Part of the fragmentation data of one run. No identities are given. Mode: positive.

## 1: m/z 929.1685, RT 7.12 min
929.168 ... 999
157.113 ... 758
926.708 ... 560
159.134 ... 527
291.218 ... 505
505.334 ... 494
331.237 ... 472
737.515 ... 472
352.749 ... 450
513.362 ... 439
679.464 ... 439
350.263 ... 428
273.839 ... 406
795.542 ... 406
499.328 ... 395
621.403 ... 395
912.652 ... 395
294.210 ... 384
927.667 ... 373
927.608 ... 362
81.027 ... 351
192.129 ... 351

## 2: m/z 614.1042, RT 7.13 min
108.083 ... 999
244.167 ... 726
117.087 ... 659
137.104 ... 609
195.147 ... 602
233.175 ... 596
166.127 ... 559
195.804 ... 441
283.262 ... 400
157.123 ... 357
215.147 ... 323
291.214 ... 306
157.099 ... 289
186.123 ... 272
185.117 ... 266
234.177 ... 262
505.338 ... 259
175.139 ... 252
427.299 ... 246
389.263 ... 229
447.278 ... 222
101.092 ... 219

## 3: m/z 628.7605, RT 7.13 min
628.755 ... 999
193.773 ... 598
166.127 ... 515
137.108 ... 509
175.133 ... 477
213.118 ... 458
233.172 ... 420
247.829 ... 420
626.483 ... 420
108.084 ... 382
175.075 ... 369
267.176 ... 363
101.097 ... 356
625.500 ... 344
625.037 ... 325
271.819 ... 318
81.026 ... 305
214.128 ... 305
495.258 ... 286
244.161 ... 248
249.063 ... 235
359.214 ... 235

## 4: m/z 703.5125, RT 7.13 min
365.138 ... 999
117.087 ... 552
233.174 ... 316
175.134 ... 274
137.103 ... 267
108.082 ... 264
204.154 ... 236
701.543 ... 194
291.219 ... 191
166.126 ... 184
87.041 ... 173
99.077 ... 160
309.278 ... 160
87.077 ... 156
159.137 ... 156
81.027 ... 135
251.139 ... 132
224.169 ... 128
366.136 ... 128
349.258 ... 125
167.130 ... 121
251.813 ... 121

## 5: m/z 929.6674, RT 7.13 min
929.666 ... 999
679.446 ... 251
233.174 ... 224
159.135 ... 217
447.316 ... 194
737.486 ... 187
928.149 ... 187
563.368 ... 184
273.185 ... 170
738.509 ... 166
795.537 ... 166
117.093 ... 163
911.619 ... 153
244.173 ... 136
245.175 ... 133
621.408 ... 133
853.574 ... 133
291.215 ... 129
356.070 ... 129
87.040 ... 126
389.269 ... 126
509.183 ... 119

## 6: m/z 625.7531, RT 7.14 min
622.028 ... 999
623.031 ... 623
624.034 ... 114
540.007 ... 78

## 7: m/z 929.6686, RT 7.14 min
929.662 ... 999
233.176 ... 324
737.498 ... 313
679.454 ... 293
927.180 ... 250
99.077 ... 236
186.121 ... 196
621.413 ... 194
302.212 ... 182
175.132 ... 179
159.138 ... 168
689.656 ... 154
795.543 ... 154
115.070 ... 148
853.581 ... 148
291.219 ... 142
911.629 ... 142
920.625 ... 131
923.788 ... 125
926.679 ... 122
921.154 ... 120
418.798 ... 114

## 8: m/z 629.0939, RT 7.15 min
629.095 ... 999
155.076 ... 245
175.135 ... 195
626.051 ... 182
233.117 ... 140
115.084 ... 138
232.109 ... 133
233.173 ... 122
351.728 ... 122
626.502 ... 120
267.022 ... 117
539.270 ... 117
290.150 ... 114
600.436 ... 112
625.481 ... 112
87.040 ... 109
624.911 ... 107
154.166 ... 104
213.117 ... 104
365.151 ... 104
137.102 ... 101
81.026 ... 99

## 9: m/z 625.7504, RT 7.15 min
622.029 ... 999
623.031 ... 709
624.032 ... 134
540.007 ... 92
393.970 ... 42

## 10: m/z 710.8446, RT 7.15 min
365.138 ... 999
707.583 ... 532
708.585 ... 465
117.088 ... 362
366.141 ... 329
175.132 ... 312
233.176 ... 300
186.124 ... 279
217.180 ... 225
159.136 ... 201
101.092 ... 161
108.082 ... 120
115.074 ... 118
118.091 ... 108
137.102 ... 103
427.947 ... 101
389.254 ... 95
563.370 ... 95
235.159 ... 91
157.122 ... 87
679.462 ... 83
215.150 ... 81

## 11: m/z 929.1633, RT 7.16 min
929.157 ... 999
563.383 ... 611
447.290 ... 490
207.146 ... 484
117.088 ... 477
157.117 ... 471
159.133 ... 426
853.587 ... 426
157.098 ... 363
206.139 ... 344
795.525 ... 318
679.454 ... 312
175.131 ... 305
505.321 ... 305
621.437 ... 293
101.092 ... 267
273.187 ... 248
681.451 ... 235
302.717 ... 223
680.449 ... 223
736.478 ... 223
637.850 ... 210

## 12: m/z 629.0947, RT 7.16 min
629.094 ... 999
137.104 ... 262
193.775 ... 186
283.270 ... 184
175.135 ... 177
99.079 ... 161
244.166 ... 147
233.171 ... 145
625.504 ... 145
166.129 ... 143
175.090 ... 138
213.785 ... 120
386.223 ... 117
157.118 ... 110
290.156 ... 110
386.726 ... 110
117.090 ... 106
232.113 ... 104
107.075 ... 99
357.195 ... 97
328.193 ... 94
626.500 ... 92

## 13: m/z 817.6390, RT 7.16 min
817.633 ... 999
101.094 ... 129
814.667 ... 72
813.688 ... 62
159.137 ... 59
207.144 ... 58
815.633 ... 53
87.077 ... 49
236.166 ... 49
87.040 ... 48
418.373 ... 44
240.104 ... 43
370.309 ... 42
138.111 ... 41
337.122 ... 38
175.134 ... 37
496.818 ... 37
115.073 ... 36
163.079 ... 36
321.196 ... 36
161.118 ... 34
158.988 ... 33

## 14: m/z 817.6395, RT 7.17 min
817.638 ... 999
233.175 ... 74
815.619 ... 53
117.089 ... 48
175.134 ... 48
814.728 ... 35
813.679 ... 33
99.075 ... 32
159.138 ... 30
207.149 ... 29
447.299 ... 29
273.177 ... 29
204.154 ... 27
294.204 ... 26
320.754 ... 24
795.565 ... 23
355.293 ... 22
275.226 ... 22
292.214 ... 22
710.383 ... 22
764.465 ... 22
651.964 ... 21

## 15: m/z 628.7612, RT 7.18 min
628.758 ... 999
175.129 ... 389
625.502 ... 383
193.770 ... 348
174.068 ... 346
290.151 ... 308
329.685 ... 215
261.132 ... 212
204.158 ... 206
157.121 ... 195
213.785 ... 192
273.190 ... 192
389.259 ... 189
117.089 ... 183
313.199 ... 174
232.112 ... 168
626.437 ... 151
233.140 ... 139
464.832 ... 131
213.118 ... 125
322.711 ... 125
386.722 ... 122

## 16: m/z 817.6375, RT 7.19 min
817.641 ... 999
815.614 ... 77
159.136 ... 30
313.307 ... 27
331.214 ... 27
117.089 ... 27
581.419 ... 27
175.130 ... 26
204.151 ... 23
108.086 ... 23
157.109 ... 21
389.253 ... 21
737.508 ... 21
81.065 ... 21
498.342 ... 21
99.076 ... 20
215.146 ... 20
117.958 ... 20
236.170 ... 19
387.938 ... 19
167.133 ... 18
556.812 ... 18

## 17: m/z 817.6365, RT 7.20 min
817.638 ... 999
815.629 ... 39
175.131 ... 22
117.089 ... 21
89.056 ... 18
217.178 ... 18
320.240 ... 14
265.184 ... 14
207.159 ... 13
668.882 ... 13
198.225 ... 12
802.493 ... 12
380.280 ... 12
505.341 ... 12
167.132 ... 11
224.163 ... 11
262.708 ... 11
292.858 ... 11
453.754 ... 11
797.628 ... 11
813.683 ... 11
294.805 ... 11

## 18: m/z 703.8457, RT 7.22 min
365.137 ... 999
117.089 ... 619
175.132 ... 550
159.135 ... 223
204.154 ... 179
233.171 ... 174
541.409 ... 162
291.217 ... 150
366.135 ... 145
87.039 ... 135
349.252 ... 130
160.141 ... 128
203.090 ... 113
323.232 ... 110
261.136 ... 98
133.086 ... 93
217.175 ... 91
523.579 ... 88
115.070 ... 83
284.182 ... 83
321.199 ... 83
441.741 ... 83

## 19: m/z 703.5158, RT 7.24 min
365.134 ... 999
117.088 ... 855
108.082 ... 771
175.131 ... 627
137.103 ... 396
233.177 ... 297
159.137 ... 212
87.042 ... 179
204.150 ... 169
291.220 ... 158
133.081 ... 145
115.069 ... 139
367.268 ... 139
273.212 ... 118
99.078 ... 115
101.094 ... 110
541.421 ... 110
176.125 ... 107
209.074 ... 102
541.383 ... 102
368.749 ... 99
166.128 ... 96

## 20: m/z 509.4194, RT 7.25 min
509.417 ... 999
255.264 ... 50
182.999 ... 49
215.889 ... 46
381.814 ... 43
101.094 ... 40
361.015 ... 40
81.067 ... 37
282.272 ... 35
85.094 ... 34
191.037 ... 34
381.976 ... 34
83.044 ... 32
124.118 ... 32
256.269 ... 32
387.208 ... 32
175.125 ... 31
286.928 ... 31
313.302 ... 31
484.993 ... 31
490.343 ... 31
393.802 ... 29

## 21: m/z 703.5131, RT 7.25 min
365.134 ... 999
175.132 ... 745
117.089 ... 636
108.083 ... 569
233.178 ... 400
291.222 ... 327
166.122 ... 318
159.138 ... 285
309.284 ... 279
157.119 ... 272
99.076 ... 224
115.073 ... 203
87.040 ... 185
349.257 ... 160
217.181 ... 136
601.995 ... 127
118.090 ... 124
268.261 ... 121
483.355 ... 106
657.473 ... 103
176.143 ... 100
178.129 ... 100

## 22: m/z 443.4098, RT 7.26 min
171.137 ... 999
85.096 ... 165
117.087 ... 81
238.987 ... 73
352.821 ... 69
197.229 ... 65
193.198 ... 63
183.065 ... 59
408.726 ... 57
237.259 ... 55
95.080 ... 53
396.990 ... 51
371.932 ... 49
172.138 ... 47
345.172 ... 47
127.150 ... 45
441.036 ... 45
321.128 ... 43
354.179 ... 43
382.983 ... 43
133.967 ... 41
183.044 ... 41

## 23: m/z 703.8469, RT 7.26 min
365.137 ... 999
108.081 ... 606
175.132 ... 512
117.087 ... 483
204.153 ... 326
233.172 ... 293
166.125 ... 232
217.183 ... 203
115.070 ... 200
157.117 ... 200
643.377 ... 168
262.197 ... 161
701.559 ... 155
176.134 ... 151
99.075 ... 148
309.280 ... 145
101.066 ... 135
291.213 ... 135
146.117 ... 126
173.117 ... 122
366.147 ... 122
137.104 ... 119

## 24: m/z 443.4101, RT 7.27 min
171.136 ... 999
85.097 ... 343
313.304 ... 79
127.143 ... 72
117.088 ... 69
172.136 ... 57
443.409 ... 54
377.987 ... 45
256.257 ... 44

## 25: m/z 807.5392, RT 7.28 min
465.396 ... 999
803.552 ... 608
466.397 ... 484
365.133 ... 451
233.175 ... 306
99.076 ... 160
117.089 ... 157
215.148 ... 154
175.132 ... 145
349.263 ... 139
137.106 ... 127
805.466 ... 127
805.296 ... 121
805.537 ... 118
159.137 ... 115
194.992 ... 112
366.155 ... 112
384.267 ... 112
465.334 ... 103
378.281 ... 100
87.041 ... 97
101.068 ... 97

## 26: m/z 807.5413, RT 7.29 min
465.391 ... 999
466.391 ... 396
365.137 ... 365
159.137 ... 185
803.554 ... 135
366.139 ... 128
204.156 ... 116
803.214 ... 114
101.092 ... 112
117.089 ... 105
283.262 ... 83
803.874 ... 83
695.815 ... 71
103.069 ... 62
175.134 ... 60
377.271 ... 60
534.335 ... 60
805.249 ... 60
221.164 ... 59
290.711 ... 59
255.234 ... 57
262.201 ... 55

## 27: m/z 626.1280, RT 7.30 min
623.031 ... 999
624.033 ... 198
622.029 ... 127
541.011 ... 43

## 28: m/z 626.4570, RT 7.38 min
623.030 ... 999
624.036 ... 371
175.132 ... 122
117.089 ... 111
108.082 ... 81
541.009 ... 75
622.030 ... 68
233.178 ... 41
245.936 ... 41

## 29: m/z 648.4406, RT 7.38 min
337.104 ... 999
648.442 ... 314
338.110 ... 170
175.132 ... 66
117.086 ... 57
563.375 ... 42

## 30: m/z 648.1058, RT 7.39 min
337.107 ... 999
648.110 ... 596
338.105 ... 261
87.038 ... 112
117.089 ... 111
447.299 ... 64
337.064 ... 50
81.026 ... 47
380.246 ... 46
175.134 ... 44

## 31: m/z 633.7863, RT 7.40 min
108.083 ... 999
175.129 ... 809
166.127 ... 789
195.149 ... 674
117.089 ... 587
215.149 ... 555
99.079 ... 491
389.250 ... 471
195.805 ... 449
137.105 ... 414
101.093 ... 395
621.413 ... 363
233.174 ... 318
447.296 ... 301
244.160 ... 264
157.102 ... 257
291.217 ... 252
563.380 ... 237
505.335 ... 222
157.119 ... 200
115.071 ... 190
622.426 ... 185

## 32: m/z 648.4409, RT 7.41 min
337.107 ... 999
648.443 ... 260
338.105 ... 113
117.090 ... 75
175.127 ... 42
224.169 ... 40

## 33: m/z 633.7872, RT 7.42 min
195.802 ... 999
108.082 ... 931
166.126 ... 893
175.132 ... 672
117.089 ... 634
137.104 ... 620
186.123 ... 509
244.161 ... 422
505.336 ... 392
273.186 ... 368
215.149 ... 365
563.376 ... 357
233.176 ... 340
195.150 ... 327
196.136 ... 305
81.026 ... 270
99.077 ... 270
291.217 ... 248
157.122 ... 231
176.135 ... 212
253.845 ... 196
87.041 ... 193

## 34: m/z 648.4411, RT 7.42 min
337.106 ... 999
648.440 ... 382
338.110 ... 134

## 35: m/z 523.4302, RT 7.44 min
523.430 ... 999
495.835 ... 51
268.277 ... 44
493.846 ... 41
296.111 ... 35
220.870 ... 32
416.717 ... 32
235.054 ... 29
504.412 ... 28
113.078 ... 27
260.885 ... 27
298.354 ... 27
497.839 ... 27
520.330 ... 27
236.857 ... 26
270.315 ... 26
393.350 ... 24
427.034 ... 24
521.361 ... 24
251.029 ... 23
453.336 ... 23
503.757 ... 23

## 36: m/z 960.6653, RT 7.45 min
960.663 ... 999
958.692 ... 83
679.460 ... 49
177.138 ... 36
434.302 ... 32
534.405 ... 32
337.115 ... 30
922.907 ... 27
958.183 ... 25
369.217 ... 24
874.806 ... 24
900.958 ... 23
175.136 ... 21
743.119 ... 21
826.443 ... 21
949.914 ... 21
957.703 ... 21
420.207 ... 20
159.138 ... 20
431.783 ... 20
792.858 ... 19
118.947 ... 18

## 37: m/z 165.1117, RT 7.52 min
165.111 ... 999
148.083 ... 199
124.086 ... 89
83.057 ... 88
149.091 ... 69
124.068 ... 56
136.086 ... 52
107.043 ... 40
107.056 ... 34
160.976 ... 34

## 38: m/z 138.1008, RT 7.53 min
138.099 ... 999
97.074 ... 120
84.053 ... 76
120.055 ... 63
95.057 ... 60
116.970 ... 55
109.093 ... 42

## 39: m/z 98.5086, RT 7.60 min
87.000 ... 999
96.005 ... 286
90.945 ... 154
97.007 ... 97
88.000 ... 57

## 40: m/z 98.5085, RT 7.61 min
87.000 ... 999
96.006 ... 643
97.004 ... 153
77.995 ... 124
95.007 ... 59

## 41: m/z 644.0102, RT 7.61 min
644.008 ... 999
586.651 ... 78
536.816 ... 73
577.692 ... 71
187.102 ... 69
582.907 ... 69
365.834 ... 62
498.955 ... 62
576.591 ... 62
612.668 ... 62
400.913 ... 60
286.759 ... 58
508.690 ... 58
541.665 ... 58
571.005 ... 58
578.291 ... 58
116.946 ... 56
318.777 ... 56
369.404 ... 53
598.690 ... 53
619.425 ... 53
634.636 ... 53

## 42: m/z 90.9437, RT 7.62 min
88.000 ... 999
87.001 ... 891
90.944 ... 340
78.998 ... 205
89.000 ... 146
79.011 ... 140
88.020 ... 140
83.993 ... 103

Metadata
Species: Homo sapiens
Mass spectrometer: maXis
Clinical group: healthy
Material: skin
Study: DrugMetabolism
Tags: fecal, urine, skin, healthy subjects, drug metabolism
